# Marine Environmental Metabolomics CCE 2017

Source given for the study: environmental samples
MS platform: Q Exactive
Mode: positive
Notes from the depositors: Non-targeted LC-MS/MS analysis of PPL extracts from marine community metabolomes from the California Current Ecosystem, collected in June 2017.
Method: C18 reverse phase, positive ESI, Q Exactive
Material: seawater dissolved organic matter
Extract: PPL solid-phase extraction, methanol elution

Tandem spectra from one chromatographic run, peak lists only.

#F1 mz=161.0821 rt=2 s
79.029 [134] 92.049 [83] 93.045 [559] 95.060 [191] 96.044 [227] 107.060 [54] 108.056 [62] 111.055 [106] 119.060 [211] 120.056 [937] 121.064 [249] 134.071 [160] 136.050 [50] 161.082 [1000]

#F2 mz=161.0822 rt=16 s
79.029 [122] 92.050 [83] 93.045 [555] 95.060 [180] 96.045 [242] 107.061 [52] 108.056 [77] 111.056 [86] 119.061 [186] 120.056 [910] 121.064 [259] 134.071 [180] 136.051 [47] 161.083 [1000]

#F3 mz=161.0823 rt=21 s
79.029 [85] 92.050 [61] 93.045 [524] 95.060 [174] 96.045 [235] 107.060 [57] 108.056 [48] 111.055 [104] 119.061 [187] 120.056 [806] 121.064 [228] 134.071 [200] 136.051 [39] 161.083 [1000]

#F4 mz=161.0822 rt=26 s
79.029 [121] 92.050 [69] 93.045 [581] 95.060 [183] 96.044 [220] 107.060 [51] 108.056 [80] 111.055 [107] 119.061 [206] 120.056 [891] 121.064 [258] 134.071 [184] 136.051 [46] 161.083 [1000]

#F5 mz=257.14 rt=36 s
80.948 [1000] 82.945 [420] 138.907 [44] 140.904 [47] 221.115 [57]

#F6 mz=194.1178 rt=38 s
107.049 [29] 135.044 [449] 176.107 [25] 194.118 [1000]

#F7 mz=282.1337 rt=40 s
105.070 [27] 132.081 [26] 149.096 [80] 151.076 [87] 160.076 [34] 178.087 [137] 191.107 [68] 194.118 [106] 222.112 [30] 224.092 [148] 236.128 [274] 240.123 [61] 264.118 [30] 282.134 [1000]

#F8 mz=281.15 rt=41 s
123.080 [12] 163.087 [12] 193.134 [12] 207.114 [16] 219.113 [13] 219.150 [11] 237.124 [13] 245.093 [9] 245.129 [165] 263.104 [56] 263.139 [201] 281.151 [1000]

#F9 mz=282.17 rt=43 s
131.086 [32] 149.096 [92] 151.076 [117] 160.076 [42] 178.086 [182] 191.107 [76] 194.118 [126] 218.118 [35] 222.113 [53] 224.092 [169] 236.128 [381] 240.123 [78] 264.121 [44] 282.170 [1000]

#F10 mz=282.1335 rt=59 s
105.070 [21] 149.097 [59] 151.076 [54] 160.076 [40] 178.086 [113] 191.107 [43] 194.117 [94] 218.118 [36] 224.092 [102] 236.128 [235] 240.123 [41] 264.097 [27] 264.125 [54] 282.134 [1000]

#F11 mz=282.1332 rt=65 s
149.096 [54] 151.076 [49] 160.076 [39] 178.086 [102] 191.107 [36] 194.117 [67] 222.113 [20] 224.092 [93] 236.128 [180] 240.124 [43] 264.087 [51] 264.126 [54] 264.160 [35] 282.134 [1000]

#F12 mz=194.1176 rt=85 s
107.049 [29] 135.044 [414] 141.971 [18] 142.978 [23] 170.973 [35] 176.070 [17] 176.107 [32] 194.118 [1000]

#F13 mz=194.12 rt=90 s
107.049 [35] 135.044 [453] 170.973 [26] 176.070 [21] 176.107 [34] 194.118 [1000]

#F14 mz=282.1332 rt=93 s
149.096 [68] 151.076 [58] 178.086 [129] 191.107 [38] 194.118 [99] 218.118 [41] 224.092 [109] 236.128 [255] 240.124 [54] 246.077 [36] 264.085 [38] 264.125 [59] 264.160 [42] 282.134 [1000]

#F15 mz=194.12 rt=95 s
107.049 [28] 135.044 [412] 148.076 [20] 170.973 [32] 176.070 [24] 176.107 [31] 194.118 [1000]

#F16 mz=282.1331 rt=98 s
132.081 [26] 149.096 [72] 151.076 [71] 160.076 [30] 178.086 [134] 191.106 [55] 194.118 [99] 222.112 [42] 224.092 [102] 236.128 [308] 240.123 [56] 264.083 [50] 264.122 [56] 282.134 [1000]

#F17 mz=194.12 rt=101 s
107.049 [20] 135.044 [414] 141.971 [21] 148.112 [19] 170.973 [29] 176.070 [25] 176.106 [28] 194.118 [1000]

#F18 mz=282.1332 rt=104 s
105.070 [25] 149.096 [81] 151.075 [88] 160.075 [30] 178.087 [156] 191.107 [50] 194.118 [110] 222.113 [28] 224.092 [120] 236.128 [277] 240.123 [59] 264.088 [25] 264.122 [51] 282.134 [1000]

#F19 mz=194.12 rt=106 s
107.049 [27] 135.044 [416] 141.971 [24] 148.076 [18] 148.112 [19] 170.973 [23] 176.071 [17] 176.106 [24] 194.118 [1000]

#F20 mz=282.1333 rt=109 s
105.070 [31] 149.096 [77] 151.075 [88] 160.076 [30] 178.086 [145] 191.107 [56] 194.118 [95] 218.118 [26] 222.112 [37] 224.092 [126] 236.128 [278] 240.123 [63] 264.121 [31] 282.134 [1000]

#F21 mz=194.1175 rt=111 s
107.049 [23] 135.044 [413] 147.117 [31] 166.087 [25] 170.974 [20] 176.070 [18] 176.107 [29] 194.118 [1000]

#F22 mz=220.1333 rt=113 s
83.049 [7] 90.055 [6] 146.060 [5] 147.103 [5] 160.076 [6] 160.112 [7] 174.091 [16] 174.128 [19] 192.102 [9] 202.086 [10] 202.105 [6] 202.122 [23] 203.082 [5] 220.133 [1000]

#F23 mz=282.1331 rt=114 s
105.070 [25] 132.081 [24] 149.096 [80] 151.076 [87] 160.076 [33] 178.086 [139] 191.107 [57] 194.118 [115] 222.113 [33] 224.092 [134] 236.128 [289] 240.123 [65] 264.121 [26] 282.134 [1000]

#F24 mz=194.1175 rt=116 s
107.049 [20] 135.044 [400] 147.117 [42] 166.086 [32] 176.071 [24] 176.107 [57] 194.118 [1000]

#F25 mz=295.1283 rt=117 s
119.086 [38] 161.096 [50] 203.107 [45] 231.114 [44] 233.130 [39] 249.123 [80] 250.108 [42] 251.139 [43] 259.106 [47] 277.082 [76] 277.118 [305] 277.151 [39] 278.101 [81] 295.129 [1000]

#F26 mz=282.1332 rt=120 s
132.081 [24] 149.096 [92] 151.076 [96] 160.076 [30] 176.107 [22] 178.086 [143] 191.107 [63] 194.118 [109] 218.118 [24] 222.113 [31] 224.092 [154] 236.128 [271] 240.123 [60] 282.133 [1000]

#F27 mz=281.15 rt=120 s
123.079 [13] 136.076 [19] 147.081 [12] 175.112 [14] 207.114 [19] 221.093 [17] 235.110 [27] 236.092 [15] 237.125 [13] 245.129 [219] 263.103 [57] 263.139 [210] 264.086 [14] 281.150 [1000]

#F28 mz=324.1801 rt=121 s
162.092 [10] 163.061 [25] 232.096 [8] 260.092 [10] 264.161 [18] 278.099 [30] 279.133 [16] 288.087 [9] 306.094 [60] 306.141 [39] 306.171 [17] 307.097 [13] 307.128 [22] 324.181 [1000]

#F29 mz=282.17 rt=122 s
149.096 [151] 151.076 [136] 160.076 [45] 176.107 [43] 178.086 [213] 191.107 [115] 194.118 [153] 222.113 [54] 224.092 [211] 236.128 [431] 240.123 [91] 246.132 [45] 264.119 [54] 282.170 [1000]

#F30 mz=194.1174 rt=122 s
107.049 [25] 135.044 [421] 147.117 [89] 148.112 [18] 166.086 [27] 176.071 [33] 176.107 [95] 194.118 [1000]

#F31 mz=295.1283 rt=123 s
138.092 [42] 161.096 [37] 189.091 [35] 231.114 [35] 232.097 [47] 233.128 [73] 249.123 [94] 251.139 [37] 259.107 [54] 277.082 [58] 277.118 [260] 277.153 [54] 278.100 [59] 295.129 [1000]

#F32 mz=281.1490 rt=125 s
124.076 [11] 136.062 [16] 147.080 [11] 162.041 [11] 189.091 [12] 219.113 [11] 235.107 [14] 236.092 [12] 245.129 [237] 263.103 [44] 263.139 [208] 264.087 [11] 264.123 [23] 281.149 [1000]

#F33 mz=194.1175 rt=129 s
107.049 [30] 135.044 [406] 148.112 [23] 166.086 [20] 176.070 [21] 176.107 [114] 194.118 [1000]

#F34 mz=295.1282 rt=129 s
159.080 [29] 175.075 [34] 231.112 [64] 232.097 [36] 233.129 [82] 249.123 [63] 250.107 [30] 251.138 [40] 259.107 [74] 277.081 [36] 277.118 [271] 277.153 [39] 278.100 [64] 295.129 [1000]

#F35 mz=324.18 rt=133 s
218.082 [13] 232.097 [15] 260.093 [23] 264.159 [12] 278.105 [23] 279.136 [8] 288.089 [22] 288.122 [12] 289.119 [8] 306.094 [55] 306.142 [38] 306.171 [20] 307.129 [26] 324.181 [1000]

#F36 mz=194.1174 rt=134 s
107.049 [27] 124.051 [33] 135.044 [438] 148.112 [34] 166.086 [31] 176.070 [31] 176.107 [170] 194.117 [1000]

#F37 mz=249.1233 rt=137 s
188.144 [22] 203.083 [20] 203.120 [64] 204.102 [22] 204.123 [21] 205.135 [45] 214.123 [31] 221.129 [21] 231.041 [39] 231.080 [52] 231.113 [333] 231.150 [425] 232.097 [19] 249.124 [1000]

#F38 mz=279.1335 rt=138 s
124.076 [18] 145.101 [19] 173.096 [16] 217.133 [17] 218.118 [20] 233.131 [32] 234.113 [24] 235.144 [26] 243.113 [22] 244.098 [16] 261.088 [37] 261.123 [133] 262.107 [37] 279.135 [1000]

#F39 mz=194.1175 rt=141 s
107.049 [29] 124.051 [25] 135.044 [426] 148.075 [18] 148.112 [27] 166.086 [26] 176.070 [46] 176.107 [118] 194.117 [1000]

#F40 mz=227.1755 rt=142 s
79.054 [19] 96.081 [177] 97.065 [13] 113.107 [36] 114.091 [145] 124.076 [13] 135.080 [19] 163.075 [21] 167.070 [14] 181.086 [15] 182.118 [14] 209.129 [17] 209.165 [228] 227.176 [1000]

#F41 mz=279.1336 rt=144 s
124.076 [26] 173.096 [24] 190.123 [22] 216.102 [21] 217.135 [32] 233.133 [40] 234.113 [24] 235.144 [34] 243.112 [20] 247.108 [27] 261.087 [58] 261.123 [198] 262.107 [34] 279.135 [1000]

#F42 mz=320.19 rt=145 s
204.139 [17] 206.049 [23] 208.134 [34] 246.149 [10] 258.149 [16] 274.110 [10] 274.147 [16] 292.116 [13] 302.105 [44] 302.142 [46] 302.176 [25] 303.098 [18] 303.134 [20] 320.186 [1000]

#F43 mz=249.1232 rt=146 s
214.123 [82] 231.113 [104] 231.149 [1000] 249.124 [722]

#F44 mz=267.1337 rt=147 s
133.065 [38] 161.097 [45] 166.123 [36] 175.075 [57] 203.071 [44] 204.103 [38] 221.131 [58] 222.113 [73] 231.116 [96] 249.089 [81] 249.124 [359] 249.161 [39] 250.107 [63] 267.134 [1000]

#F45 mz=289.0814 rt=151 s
155.118 [127] 184.076 [90] 227.082 [161] 271.071 [964] 289.083 [1000]

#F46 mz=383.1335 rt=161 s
213.091 [265] 231.101 [216] 255.102 [240] 259.097 [237] 273.112 [294] 283.096 [220] 301.108 [376] 319.082 [375] 319.121 [532] 337.134 [224] 347.118 [551] 365.090 [269] 365.132 [1000] 366.116 [234]

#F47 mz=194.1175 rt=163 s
107.049 [25] 135.044 [398] 150.091 [22] 166.086 [31] 176.070 [24] 176.107 [95] 194.118 [1000]

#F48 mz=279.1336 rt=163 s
122.071 [43] 145.101 [31] 163.087 [37] 165.114 [47] 233.128 [55] 234.113 [31] 235.145 [39] 243.115 [37] 247.108 [54] 261.087 [45] 261.123 [237] 261.160 [42] 262.107 [40] 279.136 [1000]

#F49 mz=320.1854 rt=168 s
96.081 [21] 202.122 [42] 202.159 [33] 230.118 [23] 230.154 [464] 240.139 [36] 246.149 [96] 256.134 [23] 258.149 [176] 276.159 [87] 302.113 [58] 302.143 [40] 302.177 [28] 320.186 [1000]

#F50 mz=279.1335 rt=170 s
124.076 [29] 137.096 [38] 143.082 [33] 145.101 [32] 173.096 [33] 216.102 [32] 233.132 [74] 234.113 [38] 235.144 [42] 243.113 [51] 261.086 [30] 261.124 [292] 262.107 [46] 279.135 [1000]

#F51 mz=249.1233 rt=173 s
203.120 [68] 216.090 [75] 231.113 [1000] 249.124 [632]

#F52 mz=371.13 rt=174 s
177.091 [454] 201.092 [457] 217.086 [498] 233.081 [458] 243.102 [580] 261.111 [630] 271.097 [493] 289.107 [942] 307.082 [621] 307.119 [771] 317.103 [506] 335.075 [451] 335.114 [1000] 353.132 [773]

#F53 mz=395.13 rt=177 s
213.091 [204] 243.100 [229] 267.102 [223] 271.098 [232] 285.113 [322] 303.125 [293] 313.108 [296] 331.082 [255] 331.121 [597] 341.103 [225] 349.135 [317] 359.117 [456] 377.089 [230] 377.130 [1000]

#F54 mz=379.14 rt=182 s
185.097 [223] 225.128 [220] 269.083 [237] 269.115 [241] 281.194 [324] 297.114 [282] 315.088 [291] 315.125 [521] 333.101 [266] 333.137 [369] 343.124 [434] 361.097 [383] 361.137 [1000] 361.183 [251]

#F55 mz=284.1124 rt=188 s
107.086 [138] 133.065 [44] 151.075 [80] 192.102 [223] 220.096 [95] 238.108 [242] 248.055 [55] 248.091 [42] 266.102 [1000] 266.147 [92] 284.112 [336]

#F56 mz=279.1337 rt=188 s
124.076 [66] 145.101 [73] 147.092 [442] 173.096 [84] 187.076 [60] 216.103 [61] 233.129 [96] 234.113 [122] 243.113 [63] 247.108 [62] 261.124 [300] 261.159 [89] 262.106 [118] 279.134 [1000]

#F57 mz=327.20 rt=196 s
89.060 [423] 133.086 [275] 189.091 [267] 217.087 [343] 235.095 [223] 245.080 [248] 245.117 [261] 263.090 [353] 264.123 [224] 281.099 [236] 309.096 [305] 309.142 [342] 310.128 [260] 327.200 [1000]

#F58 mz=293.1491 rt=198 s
124.076 [44] 138.091 [44] 173.096 [47] 201.092 [47] 229.083 [45] 243.113 [51] 248.127 [55] 257.127 [53] 258.113 [46] 261.123 [48] 275.102 [76] 275.139 [272] 276.123 [55] 293.150 [1000]

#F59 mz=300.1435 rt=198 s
173.097 [112] 190.122 [157] 201.091 [116] 208.096 [118] 218.118 [225] 219.102 [105] 236.093 [113] 236.128 [1000] 254.139 [212] 264.088 [107] 264.123 [210] 282.098 [177] 282.134 [327] 283.116 [101]

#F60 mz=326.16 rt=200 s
88.039 [193] 94.065 [91] 95.086 [102] 140.071 [117] 212.092 [93] 234.148 [81] 262.108 [127] 262.144 [93] 280.120 [109] 280.154 [895] 290.103 [81] 308.113 [218] 308.149 [193] 326.161 [1000]

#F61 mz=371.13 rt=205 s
173.096 [441] 201.091 [622] 215.108 [568] 217.123 [412] 219.102 [490] 243.101 [500] 247.096 [478] 261.112 [661] 271.097 [533] 289.107 [1000] 307.118 [950] 317.103 [438] 335.113 [780] 353.122 [820]

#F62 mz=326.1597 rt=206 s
88.039 [200] 94.065 [86] 95.086 [111] 126.055 [50] 140.071 [93] 166.086 [46] 186.076 [63] 212.092 [42] 216.139 [64] 234.149 [83] 262.144 [59] 280.154 [943] 308.149 [89] 326.160 [1000]

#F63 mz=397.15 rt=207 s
241.123 [434] 259.096 [416] 269.116 [411] 273.112 [471] 287.128 [583] 297.112 [444] 315.123 [802] 333.097 [588] 333.135 [722] 343.119 [499] 361.132 [770] 379.104 [663] 379.145 [917] 397.153 [1000]

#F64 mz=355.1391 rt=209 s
173.097 [441] 189.091 [449] 203.107 [439] 227.106 [502] 231.101 [573] 245.117 [742] 273.112 [741] 291.086 [525] 291.123 [1000] 301.107 [461] 319.119 [929] 337.096 [595] 337.133 [830] 355.142 [734]

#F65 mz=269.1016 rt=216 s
83.049 [66] 133.101 [68] 137.060 [99] 149.096 [99] 153.091 [63] 161.096 [86] 177.091 [267] 195.101 [149] 205.086 [351] 206.118 [74] 223.097 [1000] 251.138 [68] 252.123 [161] 269.101 [378]

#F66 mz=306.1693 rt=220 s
96.081 [96] 173.060 [19] 205.086 [27] 214.086 [25] 228.139 [59] 256.133 [88] 260.130 [25] 260.165 [46] 274.144 [152] 288.088 [25] 288.124 [47] 288.159 [142] 288.195 [25] 306.170 [1000]

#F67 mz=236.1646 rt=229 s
86.097 [14] 96.081 [15] 114.091 [40] 119.086 [27] 152.107 [18] 176.107 [11] 190.087 [13] 190.122 [33] 194.154 [10] 208.170 [18] 218.082 [20] 218.121 [33] 218.154 [243] 236.165 [1000]

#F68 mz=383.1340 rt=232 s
227.107 [548] 231.102 [451] 245.117 [582] 255.102 [539] 273.112 [855] 291.123 [598] 301.107 [910] 301.143 [531] 319.118 [947] 329.102 [457] 337.129 [692] 347.114 [666] 347.150 [513] 365.120 [1000]

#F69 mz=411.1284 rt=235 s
283.133 [606] 301.107 [917] 311.127 [621] 319.118 [569] 329.102 [889] 329.139 [1000] 347.113 [975] 347.150 [763] 357.135 [589] 365.122 [598] 375.108 [776] 375.146 [897] 393.121 [944] 393.167 [913]

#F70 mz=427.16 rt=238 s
257.118 [418] 271.133 [588] 285.112 [452] 299.127 [652] 303.123 [462] 317.139 [523] 327.123 [594] 345.097 [415] 345.134 [877] 363.103 [491] 363.146 [845] 373.128 [612] 391.141 [1000] 409.156 [765]

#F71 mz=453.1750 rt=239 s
311.128 [498] 325.144 [481] 343.117 [543] 353.139 [616] 371.108 [584] 371.152 [730] 389.119 [882] 389.171 [477] 399.147 [475] 407.128 [468] 417.162 [762] 435.122 [1000] 435.185 [510] 447.345 [562]

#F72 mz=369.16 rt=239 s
215.107 [499] 241.123 [544] 259.096 [492] 259.133 [526] 287.092 [561] 287.127 [1000] 305.102 [797] 305.138 [906] 315.122 [532] 323.113 [497] 333.097 [528] 333.134 [962] 351.108 [565] 351.146 [807]

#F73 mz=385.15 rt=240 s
201.091 [391] 215.107 [417] 229.123 [395] 257.117 [473] 261.112 [448] 275.128 [631] 285.112 [600] 303.123 [1000] 321.097 [453] 321.134 [858] 331.117 [592] 349.129 [823] 367.102 [407] 367.140 [595]

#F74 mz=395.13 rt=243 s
211.148 [565] 257.117 [297] 285.112 [426] 303.123 [299] 313.107 [451] 313.143 [385] 331.118 [605] 331.155 [416] 349.126 [437] 359.114 [462] 359.151 [378] 377.127 [712] 377.166 [299] 395.135 [1000]

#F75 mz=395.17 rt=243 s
183.117 [479] 211.148 [893] 257.118 [524] 285.112 [538] 303.123 [504] 313.107 [717] 313.143 [631] 331.118 [1000] 331.154 [572] 349.127 [649] 359.114 [716] 359.151 [579] 377.127 [980] 377.164 [693]

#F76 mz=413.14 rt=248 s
109.065 [438] 243.102 [436] 257.117 [585] 285.112 [459] 303.123 [786] 313.107 [532] 331.117 [880] 331.154 [555] 349.129 [1000] 359.111 [514] 359.152 [517] 367.140 [513] 377.119 [842] 395.130 [746]

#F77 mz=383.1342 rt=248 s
229.123 [432] 231.102 [458] 245.117 [452] 273.112 [576] 291.123 [429] 301.107 [726] 301.143 [552] 319.118 [1000] 337.127 [510] 347.113 [688] 347.150 [490] 365.124 [833] 365.162 [421] 383.134 [583]

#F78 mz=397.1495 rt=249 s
227.107 [394] 241.123 [405] 245.117 [392] 269.117 [472] 273.112 [465] 287.128 [704] 305.138 [339] 315.122 [897] 333.134 [1000] 343.118 [443] 351.144 [431] 361.129 [835] 379.139 [912] 397.145 [512]

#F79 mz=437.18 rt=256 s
281.117 [459] 299.128 [475] 327.123 [666] 337.144 [459] 345.135 [609] 355.116 [592] 355.155 [669] 373.124 [927] 373.172 [573] 391.135 [588] 401.116 [665] 401.168 [617] 419.125 [1000] 419.185 [847]

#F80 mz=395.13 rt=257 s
257.117 [346] 285.112 [474] 303.123 [341] 313.107 [424] 313.143 [500] 331.118 [630] 331.155 [494] 341.139 [349] 349.129 [461] 359.113 [425] 359.150 [544] 377.124 [704] 377.163 [522] 395.133 [1000]

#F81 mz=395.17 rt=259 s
257.118 [471] 271.133 [441] 285.112 [600] 303.123 [459] 313.107 [612] 313.144 [642] 331.118 [831] 331.155 [739] 349.129 [584] 359.113 [582] 359.150 [738] 377.125 [856] 377.164 [808] 395.174 [1000]

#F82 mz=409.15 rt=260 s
253.123 [229] 255.139 [247] 257.117 [260] 283.133 [223] 285.112 [301] 299.128 [423] 317.139 [305] 327.123 [468] 327.160 [275] 345.135 [634] 363.145 [407] 373.130 [538] 391.139 [697] 409.150 [1000]

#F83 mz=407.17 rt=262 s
255.139 [288] 283.133 [305] 297.112 [290] 297.144 [288] 315.123 [284] 325.107 [285] 325.144 [356] 343.118 [487] 343.156 [544] 361.126 [355] 371.153 [470] 389.124 [603] 389.164 [580] 407.175 [1000]

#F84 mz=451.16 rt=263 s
295.133 [209] 323.128 [217] 323.165 [173] 325.143 [190] 341.139 [341] 359.151 [173] 369.131 [341] 369.176 [171] 387.143 [384] 405.157 [226] 415.134 [320] 433.149 [559] 447.347 [201] 451.160 [1000]

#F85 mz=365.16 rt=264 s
227.107 [332] 229.123 [336] 241.123 [329] 255.138 [414] 273.113 [376] 283.133 [490] 301.108 [523] 301.144 [723] 319.118 [479] 319.156 [499] 329.140 [480] 347.115 [520] 347.152 [725] 365.164 [1000]

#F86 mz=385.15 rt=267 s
203.106 [437] 215.107 [476] 229.122 [556] 257.118 [548] 261.111 [431] 275.128 [763] 285.112 [486] 293.139 [427] 303.123 [981] 321.133 [1000] 331.118 [614] 339.146 [471] 349.129 [911] 367.137 [896]

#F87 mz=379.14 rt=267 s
227.108 [247] 241.122 [243] 269.118 [304] 287.128 [326] 297.112 [297] 297.148 [243] 315.123 [506] 315.160 [336] 333.134 [367] 343.119 [261] 343.157 [268] 361.131 [504] 361.169 [374] 379.139 [1000]

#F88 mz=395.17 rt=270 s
271.133 [462] 285.112 [517] 285.148 [484] 303.123 [514] 313.107 [636] 313.144 [765] 331.118 [951] 331.155 [810] 341.139 [460] 349.127 [625] 359.150 [845] 377.124 [904] 377.162 [784] 395.173 [1000]

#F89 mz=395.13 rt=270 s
229.122 [352] 257.118 [402] 271.133 [385] 285.112 [439] 303.123 [439] 313.107 [429] 313.143 [688] 331.118 [706] 331.155 [629] 349.129 [510] 359.150 [725] 377.124 [684] 377.163 [706] 395.132 [1000]

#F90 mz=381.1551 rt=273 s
215.107 [360] 229.122 [397] 243.138 [316] 253.123 [310] 257.118 [417] 271.133 [680] 289.144 [354] 299.128 [663] 317.139 [1000] 327.123 [344] 335.150 [569] 345.134 [864] 363.146 [907] 381.156 [993]

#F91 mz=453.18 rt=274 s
100.112 [553] 209.165 [643] 210.150 [575] 297.149 [509] 325.144 [745] 343.156 [681] 353.139 [547] 371.150 [1000] 389.164 [942] 417.155 [954] 435.170 [917] 435.331 [575] 447.348 [598] 453.181 [941]
